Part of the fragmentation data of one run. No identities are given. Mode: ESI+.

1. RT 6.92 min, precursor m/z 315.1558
# Vs, above 50% of base peak
275.1542 / 293.1634
# S, 15-50%
257.1420
# M, 4-15%
105.0295 / 109.0968 / 128.9876 / 136.1201 / 139.0016 / 139.1075 / 149.0643 / 150.0649 / 151.0664 / 177.9953 / 191.0184 / 193.0271 / 225.0460 / 239.1320 / 269.0864 / 271.1000 / 276.1547 / 291.1272 / 309.1333

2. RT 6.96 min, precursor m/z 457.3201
# Vs, above 50% of base peak
275.1529
# S, 15-50%
257.1424 / 293.1640
# M, 4-15%
239.1315 / 276.1566 / 277.1855 / 311.1764
# W, below 4%
240.1348 / 258.1455 / 278.1921 / 294.1662 / 295.1728 / 353.1999

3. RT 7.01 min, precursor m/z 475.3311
# Vs, above 50% of base peak
275.1527
# S, 15-50%
257.1406 / 293.1654
# M, 4-15%
239.1325 / 276.1560 / 277.1634
# W, below 4%
109.0246 / 133.0699 / 161.0068 / 240.1375 / 254.0811 / 288.9120 / 294.1657 / 311.1707 / 317.1756 / 318.9821 / 331.1871 / 353.1945 / 361.1880 / 426.3109 / 439.3057 / 440.3704

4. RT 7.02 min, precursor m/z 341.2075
# Vs, above 50% of base peak
275.1537
# S, 15-50%
257.1415 / 293.1656
# M, 4-15%
105.0280 / 132.9899 / 141.9605 / 146.9364 / 158.9725 / 173.0256 / 184.9815 / 185.0099 / 186.0108 / 189.0070 / 194.9560 / 239.1284 / 241.1394 / 262.0757 / 277.1586 / 296.3087 / 311.1345 / 321.2147 / 339.1507

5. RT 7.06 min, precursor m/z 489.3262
# Vs, above 50% of base peak
289.1478 / 307.1587
# S, 15-50%
290.1498
# M, 4-15%
308.1589 / 309.1563 / 325.1740
# W, below 4%
105.0696 / 128.9409 / 159.1217 / 203.1387 / 295.1978 / 301.0306 / 308.2285 / 311.1487 / 325.0587 / 326.1747 / 353.2012 / 371.2181 / 387.1738 / 409.0559 / 443.1462 / 473.1841

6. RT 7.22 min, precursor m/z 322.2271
# Vs, above 50% of base peak
167.0217 / 303.1860
# S, 15-50%
131.0027 / 149.0119 / 223.0499 / 267.1639 / 285.1762 / 304.1865
# M, 4-15%
95.0920 / 111.1175 / 112.9924 / 159.1414 / 185.0369 / 193.0721 / 223.0829 / 224.0582 / 229.2209 / 268.1601 / 279.1043 / 285.2460 / 286.1761 / 286.2482

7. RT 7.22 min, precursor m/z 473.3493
# Vs, above 50% of base peak
223.0493 / 303.1869 / 359.2105 / 377.2221
# S, 15-50%
149.0114 / 167.0222 / 217.1295 / 267.1616 / 285.1757 / 285.2413 / 321.1934 / 322.2254 / 360.2148
# M, 4-15%
85.1007 / 112.0278 / 131.0021 / 150.0193 / 218.1244 / 261.0956 / 304.1860 / 322.7279 / 378.2328

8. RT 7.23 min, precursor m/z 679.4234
# Vs, above 50% of base peak
303.1843 / 375.2513
# S, 15-50%
267.1630 / 321.1949 / 341.2003 / 359.2138 / 376.2570
# M, 4-15%
285.1711 / 304.1905 / 325.2366 / 333.1501 / 360.2080 / 377.1760 / 377.2201 / 395.1842 / 551.3969 / 569.4130 / 570.4166 / 587.4203
# W, below 4%
184.0700 / 342.2032 / 379.1719

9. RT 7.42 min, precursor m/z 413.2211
# Vs, above 50% of base peak
293.1797 / 311.1904 / 329.2007
# S, 15-50%
330.2007
# M, 4-15%
113.9782 / 120.0855 / 167.0338 / 177.0061 / 193.0572 / 271.0687 / 275.0508 / 278.1493 / 294.1803 / 312.1903 / 315.1642 / 329.2599 / 337.2033 / 352.2087 / 353.1807 / 365.1391 / 371.1843 / 373.1976

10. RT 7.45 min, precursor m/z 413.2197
# Vs, above 50% of base peak
311.1900 / 329.1989
# S, 15-50%
293.1769 / 309.1660
# M, 4-15%
137.9329 / 150.9389 / 166.9824 / 176.9666 / 247.9337 / 312.1977 / 313.1918 / 317.1961 / 321.1929 / 327.2082 / 328.1874 / 329.0607 / 329.1625 / 331.2052 / 353.1523 / 394.2131 / 397.2348

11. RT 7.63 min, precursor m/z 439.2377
# Vs, above 50% of base peak
337.2052
# S, 15-50%
319.1931 / 338.2126 / 355.2179
# M, 4-15%
320.2000 / 338.8241 / 356.2180
# W, below 4%
128.9849 / 168.0264 / 219.0447 / 270.8516 / 276.0973 / 281.1515 / 298.1541 / 321.2069 / 322.1470 / 338.2628 / 339.2037 / 351.9714 / 368.7101 / 393.2345 / 437.2906

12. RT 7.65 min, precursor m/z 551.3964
# Vs, above 50% of base peak
197.1192 / 337.2048 / 374.2581
# S, 15-50%
131.0015 / 149.0124 / 167.0241 / 206.1255 / 263.2327 / 319.1983 / 338.2104 / 355.2180 / 374.7596
# M, 4-15%
95.0870 / 133.0992 / 149.1348 / 151.1500 / 243.1436 / 337.2802 / 339.2158 / 356.2212 / 375.2647 / 393.2275

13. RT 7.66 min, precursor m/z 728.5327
# Vs, above 50% of base peak
377.2660
# S, 15-50%
374.2577 / 374.7574
# M, 4-15%
197.1189 / 243.1410 / 337.2047 / 375.2597 / 378.2711 / 393.2295
# W, below 4%
95.0889 / 131.0012 / 149.0123 / 161.1331 / 206.1241 / 215.1270 / 263.2357 / 317.1822 / 319.1955 / 335.1896 / 337.2745 / 375.1390 / 375.7657

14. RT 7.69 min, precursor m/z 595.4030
# Vs, above 50% of base peak
317.1792 / 335.1901
# S, 15-50%
318.1822 / 336.1931
# W, below 4%
301.1994 / 319.1849 / 337.1966 / 353.2039

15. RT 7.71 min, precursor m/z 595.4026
# Vs, above 50% of base peak
317.1790 / 335.1895
# S, 15-50%
318.1830 / 336.1926
# M, 4-15%
301.2020
# W, below 4%
319.1805 / 337.1933 / 353.1998

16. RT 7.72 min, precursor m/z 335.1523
# Vs, above 50% of base peak
317.1810
# S, 15-50%
130.9984 / 140.9837 / 146.9935 / 166.0054 / 166.9982 / 170.9976 / 174.9898 / 185.0106 / 186.9883 / 189.0017 / 191.0015 / 318.1825 / 329.1181 / 333.1501
# M, 4-15%
128.9857 / 169.0129 / 178.9840 / 197.0171 / 281.1049 / 283.1104 / 331.1323

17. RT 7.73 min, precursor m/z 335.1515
# Vs, above 50% of base peak
317.1787
# S, 15-50%
140.9827 / 167.0070 / 170.9948 / 174.9888 / 185.0140 / 189.0067 / 190.0097 / 203.0274 / 333.1570
# M, 4-15%
146.9934 / 165.0019 / 168.9976 / 175.0230 / 183.0311 / 195.0327 / 209.0854 / 243.0657 / 279.1026 / 281.0994 / 318.1797 / 319.1980

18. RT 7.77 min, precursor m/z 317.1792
# Vs, above 50% of base peak
317.1788
# S, 15-50%
128.9862 / 146.9995
# M, 4-15%
95.0855 / 98.9764 / 123.0127 / 130.9999 / 136.1110 / 138.9979 / 173.1308 / 189.0511 / 200.2027 / 221.0798 / 227.0898 / 245.1088 / 247.1434 / 253.1221 / 261.1167 / 268.1328 / 275.1602 / 297.1378 / 298.1376

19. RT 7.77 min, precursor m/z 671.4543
# Vs, above 50% of base peak
317.1772 / 335.1909
# S, 15-50%
319.1920 / 336.1926 / 337.2071
# M, 4-15%
200.9561 / 217.9918 / 277.0081 / 318.1796 / 320.1975 / 323.1929 / 338.2070 / 353.1984 / 355.2265 / 358.2062 / 369.1888 / 373.1937 / 377.2836 / 393.2363 / 669.3598 / 669.4182 / 671.4554

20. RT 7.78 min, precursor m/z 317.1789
# Vs, above 50% of base peak
317.1789
# M, 4-15%
98.9665 / 101.0592 / 109.1042 / 118.9998 / 128.9840 / 133.0957 / 148.0000 / 165.0059 / 179.0249 / 188.0327 / 203.0590 / 207.0535 / 245.1060 / 245.1191 / 265.1110 / 267.1277 / 275.1241 / 277.1151 / 279.1236 / 297.1393 / 305.1473

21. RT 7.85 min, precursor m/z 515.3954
# Vs, above 50% of base peak
112.0275 / 223.0487 / 231.1443
# S, 15-50%
149.0119 / 167.0218 / 313.2105 / 331.2164 / 350.2563 / 387.2452 / 405.2528
# M, 4-15%
121.0340 / 131.0049 / 224.0515 / 239.2363 / 241.0557 / 295.2004 / 313.2705 / 332.2177 / 349.2264 / 350.7614 / 388.2448 / 406.2553

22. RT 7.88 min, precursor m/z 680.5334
# Vs, above 50% of base peak
353.2664
# M, 4-15%
231.1436 / 350.2571 / 350.7598 / 354.2701
# W, below 4%
112.0278 / 223.0479 / 331.2142 / 351.2591 / 387.2420 / 405.2526

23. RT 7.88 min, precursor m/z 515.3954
# Vs, above 50% of base peak
223.0510 / 231.1428 / 331.2157
# S, 15-50%
112.0269 / 149.0125 / 167.0225 / 295.1931 / 313.2082 / 350.2580 / 387.2423 / 405.2505
# M, 4-15%
97.1068 / 114.0265 / 127.1467 / 131.0025 / 137.1265 / 332.2216 / 349.2277 / 350.7538 / 351.2550 / 388.2422 / 406.2680

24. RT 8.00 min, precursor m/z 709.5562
# Vs, above 50% of base peak
353.2660 / 379.2820
# S, 15-50%
354.2693 / 380.2848
# W, below 4%
231.1484 / 244.1502 / 355.2737 / 363.2652 / 363.7660 / 376.2744 / 376.7792 / 381.2878

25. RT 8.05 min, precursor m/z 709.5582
# Vs, above 50% of base peak
353.2660 / 379.2818
# S, 15-50%
354.2689 / 380.2861
# M, 4-15%
381.2872
# W, below 4%
355.2695 / 377.2704

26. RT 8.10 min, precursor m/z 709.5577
# Vs, above 50% of base peak
379.2822
# S, 15-50%
353.2663 / 380.2854
# M, 4-15%
354.2688
# W, below 4%
351.2476 / 355.2778 / 381.2948

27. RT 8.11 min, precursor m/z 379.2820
# Vs, above 50% of base peak
379.2825
# M, 4-15%
105.0304 / 129.0447 / 145.0107 / 153.0324 / 158.9975 / 171.0134 / 186.9919 / 198.0176 / 201.0231 / 201.9816 / 208.1210 / 231.0361 / 239.0580 / 240.0325 / 241.0556 / 273.1443 / 335.1568 / 337.1732 / 339.2306 / 353.1715 / 363.3352

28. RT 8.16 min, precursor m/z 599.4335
# Vs, above 50% of base peak
337.2060
# S, 15-50%
319.1926 / 338.2079 / 355.2167
# M, 4-15%
320.1977 / 356.2220
# W, below 4%
266.2460 / 295.1459 / 313.2685 / 321.2289 / 321.3084 / 322.2270 / 337.3537 / 339.2090 / 341.1913 / 361.2258 / 534.7493

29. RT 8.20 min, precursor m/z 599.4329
# Vs, above 50% of base peak
337.2046
# S, 15-50%
319.1930 / 338.2110
# M, 4-15%
355.2144
# W, below 4%
181.0372 / 272.9997 / 283.9000 / 290.0216 / 299.1470 / 319.2678 / 320.1918 / 321.2291 / 331.8643 / 337.2747 / 338.0589 / 339.2039 / 351.2188 / 354.8590 / 356.2184 / 357.2629 / 377.2520 / 379.2812

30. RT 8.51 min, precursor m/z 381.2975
# Vs, above 50% of base peak
131.0000 / 170.9953 / 174.9910 / 185.0111 / 189.0070
# S, 15-50%
140.9853 / 142.9999 / 145.0170 / 149.0109 / 151.0038 / 153.0203 / 161.0095 / 167.0106 / 167.0351 / 169.0133 / 176.9834 / 181.0513 / 187.0072 / 191.0032 / 199.0252 / 203.0225 / 239.0589

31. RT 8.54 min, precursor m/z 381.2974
# Vs, above 50% of base peak
174.9893 / 185.0099 / 189.0053
# S, 15-50%
131.0010 / 140.9845 / 143.0010 / 149.0108 / 153.0204 / 157.0153 / 167.0360 / 170.9945 / 171.0304 / 176.9844 / 181.0508 / 187.0069 / 191.0027 / 199.0264 / 203.0227
# M, 4-15%
156.9828 / 191.0376 / 217.0348 / 239.0657

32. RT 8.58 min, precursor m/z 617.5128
# Vs, above 50% of base peak
617.5154
# S, 15-50%
354.1969 / 540.0062
# M, 4-15%
189.0038 / 223.1026 / 239.2368 / 241.0692 / 270.0003 / 313.2733 / 331.9521 / 333.9455 / 336.1879 / 337.1835 / 338.1906 / 355.1902 / 393.9723 / 413.9786 / 415.9648 / 455.9914 / 476.0011 / 477.9971 / 558.0142

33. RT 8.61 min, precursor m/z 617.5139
# Vs, above 50% of base peak
540.0096 / 617.5057
# S, 15-50%
204.9771 / 245.0466 / 336.1849 / 354.1927 / 355.2021 / 356.1965 / 393.9712 / 413.9726 / 416.9626 / 455.9959 / 475.9974 / 477.9896 / 558.0136
# M, 4-15%
177.1150 / 184.0829 / 184.8825 / 284.2962 / 351.9606 / 355.1788 / 373.9522

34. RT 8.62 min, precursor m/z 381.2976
# Vs, above 50% of base peak
174.9887 / 185.0092 / 189.0058 / 199.0240 / 381.2990
# S, 15-50%
116.9858 / 131.0007 / 142.9987 / 149.0090 / 153.0216 / 156.9778 / 157.0195 / 161.0107 / 167.0336 / 169.0259 / 170.9970 / 171.0317 / 176.9837 / 181.0546 / 187.0055 / 191.0043 / 203.0210

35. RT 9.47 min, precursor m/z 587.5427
# Vs, above 50% of base peak
587.5507
# M, 4-15%
240.8862 / 376.8634 / 455.3169 / 527.5118 / 558.0259 / 584.4120

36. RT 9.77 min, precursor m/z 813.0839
# Vs, above 50% of base peak
184.0725
# S, 15-50%
97.0680 / 157.1254 / 166.1285 / 233.1767 / 291.2187 / 313.1954 / 331.2160 / 349.2640 / 371.2378 / 389.2430 / 390.2620 / 430.2857 / 505.3293 / 563.3781 / 582.9434 / 621.4170 / 679.4617 / 738.4984 / 795.5377
# M, 4-15%
313.8699 / 425.3074

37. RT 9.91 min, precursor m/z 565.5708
# Vs, above 50% of base peak
282.2821 / 310.3152
# S, 15-50%
281.2991 / 309.3284 / 311.3143
# M, 4-15%
149.1287 / 188.1488 / 204.9613 / 212.8929 / 283.2797 / 299.3037 / 300.3059 / 313.3288 / 327.3415 / 547.5482 / 563.3779

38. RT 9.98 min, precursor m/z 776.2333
# Vs, above 50% of base peak
299.0648 / 355.0706
# S, 15-50%
223.0659 / 281.0511 / 285.0117 / 341.0178 / 356.0734 / 357.0707 / 359.0325 / 360.0315 / 371.1017 / 429.0900
# M, 4-15%
167.0571 / 224.0673 / 225.0411 / 300.0580 / 303.0258 / 361.0286 / 372.1103 / 373.0878 / 430.0886 / 633.5848

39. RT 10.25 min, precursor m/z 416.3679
# Vs, above 50% of base peak
151.0753
# S, 15-50%
150.0694 / 177.0922 / 191.1068 / 416.3692
# M, 4-15%
152.0806 / 192.1109 / 206.1270
# W, below 4%
122.0751 / 123.0784 / 124.0817 / 129.0718 / 137.0949 / 138.0683 / 149.0958 / 163.0762 / 164.0853 / 173.0918 / 178.0935 / 205.1243 / 232.9443 / 264.9566

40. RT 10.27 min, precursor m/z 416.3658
# Vs, above 50% of base peak
151.0752
# S, 15-50%
150.0673 / 191.1066 / 416.3649
# M, 4-15%
152.0797 / 177.0927
# W, below 4%
121.0634 / 122.0712 / 123.0788 / 135.0818 / 137.0581 / 138.0667 / 149.0974 / 163.0753 / 164.0829 / 165.0901 / 176.0829 / 190.0993 / 192.1110 / 205.1222 / 219.1442 / 373.3102

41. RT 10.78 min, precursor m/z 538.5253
# Vs, above 50% of base peak
264.2698
# S, 15-50%
282.2831
# M, 4-15%
115.9664 / 195.0097 / 202.0333 / 236.2391 / 237.2534 / 252.2684 / 253.2720 / 265.2682 / 281.2942 / 283.2862 / 309.1047 / 431.2211 / 535.3207
# W, below 4%
107.0838 / 133.9778 / 163.0991 / 209.0798 / 254.2447 / 283.2543 / 425.2540

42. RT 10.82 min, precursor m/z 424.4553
# Vs, above 50% of base peak
424.4569
# S, 15-50%
228.2328
# M, 4-15%
102.0928 / 130.1186 / 144.1357 / 172.1698 / 177.1345 / 180.9939 / 200.2018 / 251.0526 / 256.2602 / 257.2674 / 284.2917 / 285.2126 / 333.0648 / 360.0035 / 361.9034

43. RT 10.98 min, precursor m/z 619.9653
# Vs, above 50% of base peak
540.0113
# S, 15-50%
393.9744 / 415.9782 / 475.9998 / 477.9980 / 558.0204
# M, 4-15%
147.1172 / 248.9183 / 289.9467 / 290.9272 / 331.9586 / 333.9511 / 349.9789 / 351.9634 / 373.9719 / 413.9803 / 416.9697 / 455.9908 / 457.9881 / 479.0040 / 520.0068 / 541.0106

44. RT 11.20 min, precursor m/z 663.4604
# Vs, above 50% of base peak
495.2722 / 551.3331
# S, 15-50%
383.1465 / 439.2123 / 496.2690 / 552.3434 / 607.3954 / 663.4600
# M, 4-15%
117.0944 / 131.0032 / 157.1258 / 175.1390 / 233.1721 / 313.1974 / 338.2820 / 380.7514 / 384.1487 / 440.2089 / 497.2816 / 506.3418 / 563.3804 / 608.4053

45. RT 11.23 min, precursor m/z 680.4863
# Vs, above 50% of base peak
495.2699 / 551.3323 / 607.3974 / 608.3984
# S, 15-50%
439.2057 / 496.2762 / 552.3329 / 663.4590 / 664.4603
# M, 4-15%
135.1192 / 203.1248 / 307.1010 / 339.2993 / 354.1017 / 383.1405 / 440.1853 / 440.2158 / 497.2787 / 499.1044 / 549.3029 / 609.4061 / 665.4682

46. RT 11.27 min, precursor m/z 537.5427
# Vs, above 50% of base peak
282.2816
# S, 15-50%
281.2968 / 283.2852 / 299.3076
# W, below 4%
95.0900 / 117.9611 / 187.0584 / 195.0235 / 211.0826 / 232.0217 / 254.2499 / 257.0688 / 284.2863 / 285.2848 / 300.3095 / 309.3464 / 310.3193 / 535.2286 / 537.5478

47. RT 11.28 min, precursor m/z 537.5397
# Vs, above 50% of base peak
282.2824
# S, 15-50%
281.2961 / 283.2862 / 299.3076
# M, 4-15%
284.2866
# W, below 4%
141.0236 / 164.0824 / 218.0760 / 254.2451 / 300.3108 / 310.3102 / 327.3386 / 537.5317

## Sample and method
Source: Homo sapiens
MS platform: maXis
Study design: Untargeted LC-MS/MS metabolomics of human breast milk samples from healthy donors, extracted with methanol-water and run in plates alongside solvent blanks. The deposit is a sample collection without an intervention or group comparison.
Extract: methanol-water (4:1)
Material: breast milk
Clinical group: healthy
Method: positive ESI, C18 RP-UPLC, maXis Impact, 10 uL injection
